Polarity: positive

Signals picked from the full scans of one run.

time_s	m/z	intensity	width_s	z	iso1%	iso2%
258	369.195	6.6e3	3	-	-	-
259	261.110	6.2e4	3	-	-	-
259	245.135	4.5e3	4	-	-	-
261	199.183	1.4e4	3	1	12	-
261	262.236	6.6e3	2	-	-	-
262	412.285	1.7e4	2	1	27	-
262	430.293	1.4e4	2	1	23	-
262	504.263	6.6e3	3	1	30	-
262	488.295	4.4e3	2	-	-	-
263	252.636	5.9e3	2	-	-	-
264	245.138	8.5e3	3	-	-	-
264	246.151	1.2e4	4	1	14	-
264	585.270	4.4e3	2	-	-	-
267	257.975	4.8e3	3	-	-	-
271	273.955	1.2e4	2	-	-	-
271	194.153	8.6e3	53	-	-	-
271	280.099	7.6e3	3	-	-	-
271	141.958	5.7e3	29	-	-	-
271	257.975	4.9e3	4	-	-	-
271	185.022	4.6e3	30	-	-	-
272	257.979	4.6e3	4	-	-	-
272	143.996	4.2e4	107	-	-	-
273	557.216	4.5e3	3	1	29	-
274	169.045	4.6e3	18	-	-	-
275	160.987	8.2e3	106	-	-	-
275	118.064	8.1e3	21	-	-	-
275	257.979	4.7e3	5	-	-	-
276	287.173	1.4e4	3	1	13	-
276	265.193	5.4e3	3	-	-	-
277	239.966	9.8e3	27	-	-	-
277	367.135	9.5e3	3	1	16	-
278	257.975	4.6e3	3	-	-	-
279	250.177	1.1e4	7	1	15	-
280	279.092	1.0e4	76	1	19	-
280	272.933	8.8e3	28	-	-	-
280	362.191	5.2e3	3	-	-	-
282	271.184	9.7e3	3	1	13	-
282	272.936	8.9e3	3	-	-	-
283	128.019	1.3e4	124	-	-	-
283	171.992	4.3e3	103	-	-	-
283	225.195	2.5e4	3	-	-	-
283	344.212	5.9e3	3	-	-	-
284	292.153	5.3e4	3	1	12	-
284	308.125	4.9e3	3	-	-	-
286	118.064	8.3e3	3	-	-	-
286	219.896	4.3e3	25	-	-	-
287	359.290	7.8e3	3	-	-	-
288	272.936	8.3e3	2	-	-	-
288	333.110	2.1e4	3	1	18	-
288	112.978	1.2e4	123	-	-	-
288	293.117	1.0e4	3	-	-	-
288	311.127	5.3e3	3	1	22	-
290	373.273	2.9e4	2	1	22	-
290	244.638	8.0e3	3	-	-	-
290	224.124	6.1e3	3	2	22	-
290	447.240	6.0e3	2	1	26	-
290	493.245	5.2e3	3	1	24	-
290	431.277	4.4e3	2	1	31	-
290	353.157	4.6e3	3	-	-	-
292	309.132	1.2e4	3	1	15	-
292	255.153	4.5e3	2	-	-	-
292	255.157	4.5e3	3	-	-	-
294	239.966	1.0e4	52	-	-	-
294	299.183	3.7e4	3	1	13	-
294	128.951	1.6e4	116	-	-	-
294	139.018	6.7e3	123	-	-	-
294	257.979	4.8e3	8	-	-	-
295	255.945	1.9e4	109	-	-	-
296	257.975	4.7e3	6	-	-	-
296	230.246	3.5e4	3	1	14	-
296	272.933	9.4e3	28	-	-	-
297	282.907	4.2e3	3	-	-	-
298	344.218	7.5e3	3	1	22	-
298	290.269	4.5e4	2	1	15	2
299	616.177	5.4e4	3	1	32	6
299	169.046	4.8e3	22	-	-	-
299	282.903	4.4e3	8	-	-	-
299	245.077	4.8e3	3	-	-	-
299	257.979	4.7e3	8	-	-	-
299	358.228	1.9e4	3	1	26	-
299	288.291	9.9e3	2	1	19	-
299	385.306	8.8e3	3	1	21	-
300	134.117	7.0e3	123	-	-	-
301	218.912	3.8e4	2	-	-	-
301	298.045	3.0e4	2	-	-	-
301	198.940	1.2e4	108	1	13	-
301	318.878	9.8e3	1	-	-	-
301	280.099	8.6e3	3	-	-	-
301	231.910	7.9e3	3	-	-	-
301	101.949	7.6e3	1	-	-	-
301	167.012	1.7e4	122	-	-	-
301	214.090	3.9e4	125	-	-	-
301	184.002	1.0e4	116	-	-	-
302	331.094	4.3e4	3	1	16	2
302	309.111	2.6e4	3	1	19	3
302	163.040	7.8e3	3	-	-	-
302	347.069	6.2e3	3	1	21	-
302	251.068	5.8e3	4	-	-	-
302	251.071	5.6e3	2	-	-	-
303	272.257	9.1e3	3	1	15	-
303	254.249	5.8e3	3	-	-	-
303	208.943	4.9e3	108	-	-	-
303	142.976	2.4e4	125	-	-	-
305	200.237	1.6e4	3	1	12	-
305	257.979	4.8e3	7	-	-	-
306	494.316	8.8e3	2	1	33	-
306	282.907	4.3e3	2	-	-	-
306	288.291	4.0e4	2	1	17	-
306	231.907	5.7e3	24	-	-	-
306	443.233	1.4e4	2	1	26	-
306	219.896	4.3e3	7	-	-	-
307	491.228	4.2e4	2	1	20	50
307	215.158	3.4e4	3	1	11	-
307	535.205	1.1e4	3	1	23	107
307	318.106	1.0e4	3	1	15	50
307	169.046	5.0e3	77	-	-	-
307	130.967	2.3e4	78	1	4	-
308	218.151	4.3e3	86	-	-	-
310	254.246	1.6e4	3	1	15	-
310	123.040	1.1e4	125	-	-	-
310	158.961	9.2e3	123	-	-	-
310	348.990	5.1e3	4	-	-	-
310	350.986	4.9e3	4	-	-	-
310	348.214	4.6e3	3	-	-	-
310	282.903	4.3e3	4	-	-	-
311	214.252	1.0e4	3	1	15	-
311	239.969	9.8e3	3	-	-	-
313	256.299	5.9e3	3	-	-	-
314	228.270	5.1e4	3	1	14	-
314	231.250	4.4e3	3	-	-	-
314	219.896	4.4e3	21	-	-	-
316	282.903	4.4e3	5	-	-	-
317	238.216	5.3e3	3	-	-	-
318	97.992	3.7e4	108	-	-	-
318	158.027	2.0e4	125	-	-	-
318	110.008	1.1e4	107	-	-	-
318	839.662	4.5e3	3	-	-	-
318	839.463	4.4e3	3	-	-	-
320	174.127	2.1e4	3	1	12	-
320	272.933	9.0e3	28	-	-	-
320	209.191	4.8e3	5	-	-	-
321	280.263	2.9e4	3	1	19	-
321	298.275	5.1e3	3	-	-	-
322	324.238	9.3e3	3	1	20	-
322	272.936	8.6e3	4	-	-	-
325	453.169	6.4e3	6	1	25	-
325	437.193	2.1e4	3	1	24	4
325	415.211	6.0e3	3	1	31	-
325	514.318	5.1e3	3	1	33	-
327	346.199	4.8e4	3	1	16	2
327	362.173	5.7e3	3	-	-	-
327	429.368	4.0e4	3	1	22	-
327	459.465	2.5e4	2	-	-	-
327	238.109	1.6e4	3	2	23	-
327	325.139	6.5e3	3	1	17	-
327	307.127	5.8e3	3	1	17	-
327	159.076	5.5e3	3	-	-	-
327	482.320	4.5e3	3	1	29	-
327	215.092	4.4e3	68	-	-	-
328	268.261	1.0e4	3	-	-	-
328	156.041	5.0e3	124	-	-	-
328	288.200	1.4e4	3	1	17	5
329	231.907	5.0e3	7	-	-	-
329	437.192	5.6e3	7	-	-	-
329	337.233	5.5e3	4	-	-	-
330	293.210	1.1e4	5	1	16	-
330	272.936	7.8e3	2	-	-	-
330	468.309	5.4e3	3	1	22	-
330	395.325	6.2e3	3	1	26	-
330	457.230	7.8e3	3	1	21	-
331	279.097	4.6e4	2	1	18	-
331	298.044	2.6e4	1	-	-	-
331	88.953	1.3e4	2	-	-	-
331	188.920	9.7e3	2	-	-	-
331	605.551	5.0e3	18	-	-	-
331	302.305	4.3e4	3	1	18	-
331	539.208	1.4e4	3	1	21	-
331	282.907	4.3e3	4	-	-	-
332	357.278	1.1e4	3	1	24	-
332	531.267	5.8e3	3	1	29	-
333	272.200	1.1e4	3	-	-	-
333	272.936	8.3e3	3	-	-	-
333	256.168	4.5e3	2	-	-	-
333	318.301	1.9e4	3	1	18	-
333	258.278	4.3e3	3	-	-	-
335	288.200	1.9e4	3	1	15	5
335	231.907	5.1e3	2	-	-	-
337	455.382	1.3e4	3	1	24	-
337	382.316	8.8e3	3	1	20	-
337	175.132	5.6e3	3	-	-	-
338	468.309	6.6e4	3	1	19	3
338	104.106	1.2e4	5	1	6	-
338	253.633	9.3e3	3	2	27	-
338	490.290	5.3e3	3	1	25	-
338	321.131	4.4e3	3	1	19	-
339	263.201	2.6e4	3	-	-	-
339	357.275	9.1e3	3	1	27	-
339	357.280	8.1e3	3	1	31	-
340	518.323	1.5e4	3	1	25	-
340	231.910	4.5e3	2	-	-	-
